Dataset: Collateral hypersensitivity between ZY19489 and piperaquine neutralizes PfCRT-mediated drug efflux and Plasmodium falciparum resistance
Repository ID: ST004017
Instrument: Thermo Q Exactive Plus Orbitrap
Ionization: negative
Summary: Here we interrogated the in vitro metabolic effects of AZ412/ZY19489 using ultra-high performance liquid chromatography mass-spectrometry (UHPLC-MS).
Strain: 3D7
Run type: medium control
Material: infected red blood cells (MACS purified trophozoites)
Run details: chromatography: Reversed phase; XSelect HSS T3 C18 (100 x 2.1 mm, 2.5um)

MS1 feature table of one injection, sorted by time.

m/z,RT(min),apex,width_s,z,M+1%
244.047,13.98,9.5e4,5,-,-
180.982,13.98,8.1e4,6,-,-
633.842,13.98,7.2e4,9,-,-
264.138,13.98,7.0e4,10,-,-
250.122,13.98,6.9e4,9,-,-
117.020,13.98,6.5e4,7,-,-
244.961,13.98,6.4e4,12,-,-
268.014,13.98,5.6e4,6,-,-
179.997,13.99,5.2e5,5,-,-
199.957,13.99,3.8e5,4,-,-
350.942,13.99,6.7e4,5,-,-
214.969,14.00,4.6e5,5,-,-
724.833,14.00,2.0e5,13,-,-
526.864,14.00,1.3e5,5,-,-
564.833,14.00,1.2e5,13,-,-
827.879,14.00,6.6e4,8,-,-
143.072,14.01,3.4e5,2,-,-
710.837,14.01,2.8e5,11,-,-
739.396,14.01,2.6e5,8,-,-
174.627,14.01,1.5e5,9,-,-
213.973,14.01,1.4e5,9,-,-
158.951,14.01,1.2e5,11,-,-
791.335,14.01,1.0e5,6,2,104
186.041,14.01,9.8e4,6,-,-
185.082,14.01,9.1e4,13,-,-
189.041,14.01,7.9e4,7,-,-
175.289,14.01,7.9e4,10,-,-
383.908,14.01,5.9e4,8,-,-
357.911,14.02,6.3e5,8,-,-
127.577,14.02,4.6e5,9,-,-
827.378,14.02,3.5e5,6,1,17
915.360,14.02,2.7e5,7,1,18
966.797,14.02,1.9e5,5,1,15
156.950,14.02,8.9e4,7,-,-
740.798,14.02,8.7e4,12,-,-
254.104,14.02,8.0e4,7,-,-
943.392,14.02,7.5e4,3,-,-
706.844,14.02,6.9e4,10,-,-
378.996,14.02,6.3e4,5,-,-
879.317,14.02,5.7e4,6,-,-
349.984,14.02,5.6e4,8,-,-
214.969,14.03,4.6e5,6,-,-
651.413,14.03,1.5e5,7,-,-
713.842,14.03,1.4e5,12,-,-
802.812,14.03,1.3e5,5,-,-
951.905,14.03,1.1e5,7,-,-
542.858,14.03,1.0e5,7,-,-
703.353,14.03,9.6e4,8,-,-
739.898,14.03,5.5e4,4,2,65
614.869,14.04,5.4e5,8,-,-
174.940,14.04,3.5e5,5,-,-
626.848,14.04,3.4e5,6,1,11
174.973,14.04,3.2e5,5,-,-
174.933,14.04,3.0e5,7,-,-
174.962,14.04,2.9e5,9,-,-
450.883,14.04,2.2e5,6,-,-
714.830,14.04,2.0e5,7,-,-
533.875,14.04,1.8e5,9,-,-
174.894,14.04,1.8e5,9,-,-
384.904,14.04,1.1e5,9,-,-
174.936,14.04,1.0e5,9,-,-
174.998,14.04,9.6e4,6,-,-
174.971,14.04,9.4e4,7,-,-
152.987,14.04,9.0e4,6,-,-
174.927,14.04,8.8e4,5,-,-
709.840,14.04,8.2e4,10,-,-
641.324,14.04,7.7e4,8,-,-
858.856,14.04,7.1e4,5,-,-
889.806,14.04,7.0e4,9,-,-
855.410,14.04,6.9e4,6,-,-
890.794,14.04,6.8e4,5,-,-
915.862,14.04,6.7e4,6,2,71
832.003,14.04,6.3e4,6,-,-
839.357,14.04,6.1e4,8,-,-
203.032,14.04,5.7e4,5,-,-
218.140,14.05,6.2e5,4,-,-
538.865,14.05,3.8e5,6,1,8
175.020,14.05,1.5e5,5,-,-
174.895,14.05,1.3e5,5,-,-
174.943,14.05,1.2e5,2,-,-
202.036,14.05,9.7e4,10,-,-
186.936,14.05,7.5e4,6,-,-
175.287,14.05,7.5e4,7,-,-
465.360,14.05,6.3e4,9,-,-
462.862,14.05,6.0e4,6,-,-
174.974,14.06,3.4e5,2,-,-
174.941,14.06,2.3e5,2,-,-
579.798,14.06,1.7e5,12,-,-
902.774,14.06,1.7e5,6,-,-
350.970,14.06,1.3e5,3,-,-
662.932,14.06,1.2e5,7,-,-
350.877,14.06,8.2e4,4,-,-
770.874,14.06,7.5e4,6,-,-
362.901,14.06,7.5e4,6,-,-
220.047,14.07,3.8e5,5,1,9
136.041,14.07,1.3e5,6,-,-
755.763,14.07,9.7e4,11,-,-
679.997,14.07,5.9e4,5,-,-
175.019,14.08,1.6e5,10,-,-
176.056,14.09,5.1e5,8,1,6
264.953,14.09,3.4e5,6,-,-
174.948,14.09,1.3e5,3,-,-
553.342,14.09,1.1e5,9,-,-
174.967,14.09,1.0e5,8,-,-
175.006,14.09,6.5e4,8,-,-
217.047,14.09,6.1e4,5,-,-
174.975,14.11,1.8e5,2,-,-
288.911,14.11,1.2e5,6,-,-
272.939,14.11,6.4e4,6,-,-
196.939,14.12,4.5e5,4,-,-
403.833,14.12,4.4e5,13,-,-
174.981,14.12,1.9e5,4,-,-
132.995,14.12,1.0e5,8,-,-
215.185,14.13,1.3e5,44,-,-
174.987,14.13,7.4e4,8,-,-
247.073,14.14,2.3e5,6,1,13
174.895,14.14,8.2e4,5,-,-
155.072,14.15,5.3e5,16,-,-
131.072,14.15,2.6e5,9,1,7
136.077,14.15,1.4e5,16,-,-
275.068,14.15,1.2e5,9,1,16
174.982,14.15,7.4e4,5,-,-
624.854,14.16,5.1e5,4,-,-
470.871,14.16,1.3e5,3,-,-
186.956,14.16,7.7e4,4,-,-
166.015,14.16,7.6e4,5,-,-
646.836,14.16,5.9e4,2,-,-
472.847,14.17,7.1e4,5,-,-
202.002,14.17,6.6e4,5,-,-
202.999,14.18,7.4e4,12,-,-
851.974,14.18,7.3e4,12,-,-
568.839,14.18,6.3e4,5,-,-
273.924,14.19,1.3e5,12,-,-
501.801,14.19,6.2e4,13,-,-
546.857,14.20,4.0e5,10,-,-
201.077,14.20,3.6e5,7,1,11
676.010,14.20,2.1e5,11,-,-
201.982,14.20,1.4e5,5,-,-
847.067,14.20,7.4e4,9,-,-
157.992,14.20,6.9e4,5,-,-
619.947,14.20,6.5e4,10,-,-
222.185,14.20,6.0e4,12,-,-
139.971,14.21,3.7e5,9,-,-
216.910,14.21,3.2e5,9,-,-
154.983,14.21,1.0e5,10,-,-
599.016,14.21,8.0e4,7,1,25
422.048,14.21,6.3e4,6,-,-
178.913,14.21,5.5e4,8,-,-
176.917,14.22,5.4e5,4,-,-
468.860,14.22,2.5e5,7,-,-
463.953,14.22,1.3e5,5,-,-
769.070,14.22,1.2e5,6,1,17
825.133,14.22,1.0e5,7,-,-
773.977,14.22,9.5e4,9,-,-
820.225,14.22,6.2e4,5,-,-
520.015,14.23,6.2e5,5,1,11
194.923,14.23,4.3e5,6,-,-
194.912,14.23,9.4e4,2,-,-
600.007,14.23,8.4e4,7,-,-
671.102,14.23,7.1e4,7,-,-
314.878,14.24,1.0e5,8,-,-
294.891,14.24,9.4e4,6,-,-
122.957,14.24,7.0e4,10,-,-
194.540,14.24,6.5e4,8,-,-
194.947,14.24,2.1e5,2,-,-
142.963,14.24,1.5e5,11,-,-
194.910,14.24,1.4e5,5,-,-
541.949,14.24,1.2e5,7,-,-
195.932,14.24,1.1e5,10,-,-
194.901,14.24,1.0e5,8,-,-
178.963,14.24,7.7e4,13,-,-
194.933,14.25,2.0e5,8,-,-
194.935,14.25,1.4e5,7,-,-
183.978,14.27,2.1e5,12,-,-
194.957,14.27,1.2e5,7,-,-
280.910,14.27,7.0e4,14,-,-
184.974,14.28,4.6e5,12,-,-
392.875,14.28,1.5e5,11,-,-
196.885,14.28,1.2e5,13,-,-
198.990,14.28,7.7e4,12,-,-
115.040,14.30,4.8e5,12,1,6
198.992,14.30,5.6e4,6,-,-
191.020,14.31,8.2e4,19,-,-
177.040,14.31,5.6e4,8,-,-
294.907,14.32,2.1e5,10,-,-
470.871,14.32,1.1e5,10,-,-
538.101,14.32,1.0e5,4,1,18
130.945,14.32,8.9e4,24,-,-
219.563,14.33,1.9e5,2,-,-
440.134,14.34,3.6e5,7,1,20
202.109,14.34,6.4e4,13,-,-
278.065,14.35,1.0e5,5,-,-
616.099,14.35,7.2e4,6,-,-
702.851,14.36,1.9e5,10,-,-
352.926,14.36,1.4e5,15,-,-
287.950,14.36,9.6e4,5,-,-
189.982,14.37,5.4e5,5,1,6
145.992,14.37,2.4e5,6,-,-
235.073,14.39,1.5e5,6,1,13
174.973,14.39,1.1e5,5,-,-
